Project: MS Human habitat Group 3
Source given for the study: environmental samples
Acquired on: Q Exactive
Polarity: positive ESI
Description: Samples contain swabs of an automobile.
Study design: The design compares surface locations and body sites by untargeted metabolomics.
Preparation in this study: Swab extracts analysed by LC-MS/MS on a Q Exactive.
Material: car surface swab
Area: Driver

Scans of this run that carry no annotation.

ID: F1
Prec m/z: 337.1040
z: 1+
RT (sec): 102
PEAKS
150.0837 5
296.1551 23
315.8900 6
337.1035 100
$$$$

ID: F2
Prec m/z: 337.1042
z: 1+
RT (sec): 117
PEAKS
77.9506 4
121.8859 5
127.1279 5
225.7974 5
257.8875 5
290.3300 5
296.1556 27
337.1045 100
$$$$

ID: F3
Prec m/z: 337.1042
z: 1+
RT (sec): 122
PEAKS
154.9806 5
214.9782 6
236.1736 8
292.7039 6
296.1540 20
337.1038 100
$$$$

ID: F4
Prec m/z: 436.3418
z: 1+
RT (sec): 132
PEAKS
149.0254 100
150.0286 10
167.0362 17
256.2769 2
260.9658 2
398.0821 2
$$$$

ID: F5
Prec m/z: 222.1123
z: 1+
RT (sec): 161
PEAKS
89.0609 7
91.0553 7
93.0713 6
95.0504 5
113.9653 24
114.9492 5
119.0507 40
131.9757 7
135.0453 6
137.9655 7
141.9605 18
151.9716 5
155.9746 74
156.9848 27
159.9692 32
163.0414 25
163.0645 5
163.0775 21
165.0562 8
174.9955 9
177.9566 42
178.1254 28
184.0744 6
199.1941 5
199.9983 15
200.9724 63
205.1254 7
222.1161 100
$$$$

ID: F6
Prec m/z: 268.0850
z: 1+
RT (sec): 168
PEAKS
95.0866 3
105.0351 11
171.0353 4
189.0454 7
209.0508 3
227.0590 41
228.0652 4
245.0696 100
246.0774 12
263.0550 3
263.0801 52
264.0879 4
$$$$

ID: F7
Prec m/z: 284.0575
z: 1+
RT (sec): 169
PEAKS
89.0612 7
133.0876 6
187.0080 8
225.0239 6
227.0623 3
239.1521 5
243.0344 7
245.0737 10
261.0419 100
262.0493 10
263.0524 2
263.0845 6
279.0558 5
284.0613 3
$$$$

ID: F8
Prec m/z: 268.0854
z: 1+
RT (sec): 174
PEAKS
98.0778 3
123.1179 5
227.0628 41
228.0660 5
244.8886 4
245.0469 7
245.0693 100
246.0762 14
263.0800 56
264.0871 5
$$$$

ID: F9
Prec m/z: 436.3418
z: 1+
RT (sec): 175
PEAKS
135.1692 2
149.0234 100
150.0285 11
167.0363 20
274.3183 2
393.3069 2
$$$$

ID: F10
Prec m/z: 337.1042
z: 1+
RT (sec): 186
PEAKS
103.9200 5
117.0043 5
134.8274 6
149.0726 18
287.7798 6
337.1046 100
$$$$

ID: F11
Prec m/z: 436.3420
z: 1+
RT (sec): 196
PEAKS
149.0233 100
150.0286 10
167.0360 16
213.8611 2
$$$$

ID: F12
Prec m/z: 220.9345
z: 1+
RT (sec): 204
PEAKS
81.1107 3
90.9772 100
91.0554 6
119.0494 40
123.0816 5
131.9541 4
135.0451 4
161.0972 4
163.0413 18
163.0773 14
175.0302 14
178.1228 41
199.9990 4
$$$$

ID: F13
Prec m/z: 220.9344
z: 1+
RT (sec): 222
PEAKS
90.9772 100
91.0555 5
119.0507 43
135.0451 5
161.0980 4
163.0411 20
163.0777 17
175.0297 7
178.1226 37
$$$$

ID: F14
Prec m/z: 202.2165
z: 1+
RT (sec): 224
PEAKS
77.9730 2
78.0377 2
116.9671 3
139.9823 30
163.0035 3
184.2071 4
202.2165 100
$$$$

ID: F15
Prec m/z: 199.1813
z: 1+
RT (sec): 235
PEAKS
79.0553 4
81.0708 5
83.0866 10
88.9699 13
90.9489 4
93.0711 4
95.0504 4
95.0869 4
100.0761 46
106.9931 4
107.9519 5
114.9732 5
125.0036 10
125.9616 7
128.9509 100
131.9754 4
135.1180 4
135.9455 32
140.0485 14
146.9614 61
153.9560 23
155.9759 9
158.9614 34
176.9745 14
177.9573 5
181.0883 4
194.9467 5
199.1805 55
$$$$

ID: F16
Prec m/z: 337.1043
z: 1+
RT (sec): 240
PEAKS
99.0097 4
140.8153 3
140.9506 4
149.0729 19
163.1607 4
296.1539 9
299.0385 4
337.1047 100
$$$$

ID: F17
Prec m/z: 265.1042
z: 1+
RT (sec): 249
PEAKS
199.4953 100
$$$$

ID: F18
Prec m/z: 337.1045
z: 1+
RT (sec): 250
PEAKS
133.9801 3
149.0723 12
213.1141 4
215.2109 3
337.1043 100
$$$$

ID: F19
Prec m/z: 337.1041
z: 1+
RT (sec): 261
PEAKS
149.0731 17
171.1399 5
258.8308 4
296.1535 6
296.2607 15
298.2873 3
337.1041 100
$$$$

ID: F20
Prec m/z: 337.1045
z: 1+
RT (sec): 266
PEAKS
108.0345 3
149.0729 14
240.8664 4
280.0135 3
296.1535 5
296.2601 7
337.1044 100
$$$$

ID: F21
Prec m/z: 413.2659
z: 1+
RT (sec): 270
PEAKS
75.2479 5
80.9492 7
85.6389 5
169.3556 6
269.5894 5
301.1460 24
413.2650 100
$$$$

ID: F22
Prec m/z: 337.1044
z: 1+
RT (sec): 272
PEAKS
149.0624 4
149.0730 22
270.8905 3
273.7102 4
337.1041 100
$$$$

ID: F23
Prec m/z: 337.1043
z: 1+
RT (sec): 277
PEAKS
92.0512 3
149.0721 14
296.1545 6
297.1538 4
315.1545 4
337.1042 100
$$$$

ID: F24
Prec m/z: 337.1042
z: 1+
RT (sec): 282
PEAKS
101.9040 3
130.9279 3
149.0727 14
296.1516 6
337.1044 100
$$$$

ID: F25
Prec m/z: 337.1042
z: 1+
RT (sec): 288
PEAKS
149.0726 12
242.9894 3
270.1467 3
296.1537 6
337.1041 100
$$$$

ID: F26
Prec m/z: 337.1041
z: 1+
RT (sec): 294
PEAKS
83.9323 3
107.9494 3
149.0730 22
204.9194 3
296.1538 7
334.6528 4
337.1041 100
$$$$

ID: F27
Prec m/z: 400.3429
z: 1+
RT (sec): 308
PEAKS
111.0454 3
116.0715 2
172.1331 100
173.1390 9
284.2580 54
285.2669 11
309.1845 3
311.2997 2
355.1941 8
400.3420 78
$$$$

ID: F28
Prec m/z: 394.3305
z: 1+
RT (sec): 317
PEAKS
95.0867 2
102.0920 8
107.0872 2
109.1030 2
149.0252 5
151.0306 1
178.1033 1
206.1195 1
287.2043 2
320.3008 14
321.3008 4
322.3108 13
349.1887 2
349.2377 2
394.3290 100
$$$$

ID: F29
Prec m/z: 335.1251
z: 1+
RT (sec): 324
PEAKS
81.0713 5
83.0505 5
89.0609 2
91.0557 2
95.0868 6
105.0710 2
109.1023 2
125.0974 3
127.0770 15
131.0863 2
133.1026 2
145.1018 4
149.0723 4
149.1344 2
151.0986 2
197.1345 4
201.1637 14
215.1472 2
215.1826 2
232.1437 3
253.1989 6
271.2049 9
289.2157 46
290.2195 15
291.1292 3
291.2362 10
293.2129 2
335.1251 100
$$$$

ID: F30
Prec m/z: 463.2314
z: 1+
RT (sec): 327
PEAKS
111.0429 3
143.0386 100
144.0435 6
145.0358 2
238.9858 18
$$$$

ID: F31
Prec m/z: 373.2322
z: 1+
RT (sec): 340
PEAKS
90.9772 62
327.2268 100
328.2302 25
329.2437 5
373.2322 21
$$$$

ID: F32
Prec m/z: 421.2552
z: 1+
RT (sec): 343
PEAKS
85.1026 14
87.0449 2
89.0604 29
109.1025 9
113.0974 3
123.1180 3
127.1119 43
128.1176 2
133.0860 14
135.1181 2
149.0253 24
171.1379 100
172.1438 20
177.1142 3
195.1255 24
329.2508 3
335.1919 4
336.1901 4
353.2002 8
354.2013 3
357.2087 19
358.2175 4
375.2549 30
376.2602 12
377.2711 9
377.3257 16
399.2275 3
421.2560 69
$$$$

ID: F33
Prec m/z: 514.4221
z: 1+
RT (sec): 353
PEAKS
85.0766 100
86.0803 3
95.0871 2
131.0833 13
337.2215 3
479.3764 2
$$$$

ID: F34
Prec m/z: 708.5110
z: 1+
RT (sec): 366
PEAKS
327.0777 8
328.0870 2
383.1403 27
384.1443 8
439.1448 2
439.2028 53
440.2060 19
441.2100 3
495.2655 100
496.2689 41
497.2717 6
551.3280 46
552.3315 22
553.3325 3
607.3907 44
608.3943 25
609.3985 4
663.4530 33
664.4560 21
665.4594 4
$$$$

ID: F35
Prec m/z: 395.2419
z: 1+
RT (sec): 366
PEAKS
81.0713 3
85.0662 3
85.0771 3
87.0928 3
97.1022 4
109.1025 4
110.0729 19
112.0877 4
174.9921 3
185.1814 3
206.9772 3
303.2350 13
327.1666 4
337.1861 4
349.1974 7
349.2339 39
350.2402 7
355.1970 3
395.2413 100
$$$$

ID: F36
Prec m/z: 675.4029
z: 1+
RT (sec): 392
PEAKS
98.9846 22
117.0921 2
146.9334 19
226.8782 6
226.8995 100
227.9023 2
228.8998 7
$$$$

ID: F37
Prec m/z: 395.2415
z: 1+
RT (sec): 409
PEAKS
85.0772 7
93.0468 3
110.0726 8
111.0928 4
112.0880 7
274.0974 4
287.2034 5
303.2305 5
349.2417 42
350.2411 6
391.2726 4
395.2414 100
$$$$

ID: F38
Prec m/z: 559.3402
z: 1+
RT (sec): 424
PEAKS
95.0505 2
127.0232 7
128.9245 7
149.0971 3
181.0700 2
183.0858 6
188.9784 3
204.9546 11
222.9646 79
223.9715 7
224.9634 3
261.0210 2
279.0271 100
280.0351 16
281.0279 6
335.0889 16
336.0981 2
447.3513 3
$$$$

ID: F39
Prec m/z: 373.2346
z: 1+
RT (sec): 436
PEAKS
76.9902 4
90.9772 98
218.2418 5
228.8703 5
311.6917 5
321.2065 5
322.2562 6
327.2274 100
328.2366 21
329.2513 5
373.2369 32
$$$$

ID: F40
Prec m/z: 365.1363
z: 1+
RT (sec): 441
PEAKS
90.9779 44
110.0727 32
162.9992 39
174.9984 27
184.8916 100
222.7514 29
222.7706 28
289.3284 25
303.2360 34
319.2281 31
329.1836 25
$$$$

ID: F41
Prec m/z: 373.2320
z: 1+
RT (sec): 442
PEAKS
90.9771 69
129.0930 3
218.2522 3
327.1927 6
327.2266 100
328.2301 19
366.9258 3
373.2364 23
$$$$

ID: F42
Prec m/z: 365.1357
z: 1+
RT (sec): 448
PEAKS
90.9779 5
99.0123 5
110.0724 8
151.0984 6
184.8916 8
303.2346 9
365.1351 100
$$$$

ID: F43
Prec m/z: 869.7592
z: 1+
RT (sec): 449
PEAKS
81.0710 5
90.9778 6
95.0869 9
109.1023 6
115.0770 7
117.0924 19
137.1077 7
189.9698 6
205.9154 5
226.9535 7
626.4780 6
869.7582 100
$$$$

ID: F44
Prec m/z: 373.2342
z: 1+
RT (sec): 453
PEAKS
90.9771 67
200.9000 3
327.1929 6
327.2266 100
328.2305 26
356.9158 3
373.2356 31
$$$$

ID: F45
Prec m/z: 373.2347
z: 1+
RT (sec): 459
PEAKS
90.9771 82
97.0773 3
201.0046 3
291.7335 3
327.2271 100
328.2293 26
329.2447 3
373.2380 24
$$$$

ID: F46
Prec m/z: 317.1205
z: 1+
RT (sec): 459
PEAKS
80.9485 26
82.9463 12
90.9730 3
90.9781 11
106.9059 2
109.9558 2
110.0723 3
113.0604 2
153.8252 2
163.0988 2
313.9844 2
317.1202 100
$$$$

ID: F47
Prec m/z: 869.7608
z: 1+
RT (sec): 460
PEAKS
81.0711 9
89.0608 4
90.9780 5
95.0864 7
97.0656 5
98.8802 4
115.0770 5
117.0917 11
158.9652 5
226.9536 6
259.2439 4
458.1613 5
820.8328 5
869.7562 100
$$$$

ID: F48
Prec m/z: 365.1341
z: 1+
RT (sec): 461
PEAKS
79.0857 5
90.9778 11
94.1238 4
96.0301 5
110.0724 10
120.0565 5
144.9410 5
162.9993 9
184.8898 8
321.9049 6
365.1362 100
$$$$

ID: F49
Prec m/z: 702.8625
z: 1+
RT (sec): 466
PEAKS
90.9771 39
158.9640 49
226.9513 100
227.9545 4
294.9382 7
362.9259 18
430.9126 6
$$$$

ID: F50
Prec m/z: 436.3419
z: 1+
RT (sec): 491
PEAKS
149.0254 100
150.0279 11
167.0360 14
171.8392 3
189.2090 3
248.9060 3
$$$$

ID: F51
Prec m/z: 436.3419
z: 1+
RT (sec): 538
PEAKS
149.0234 100
150.0286 11
151.9020 2
167.0363 19
174.9419 2
$$$$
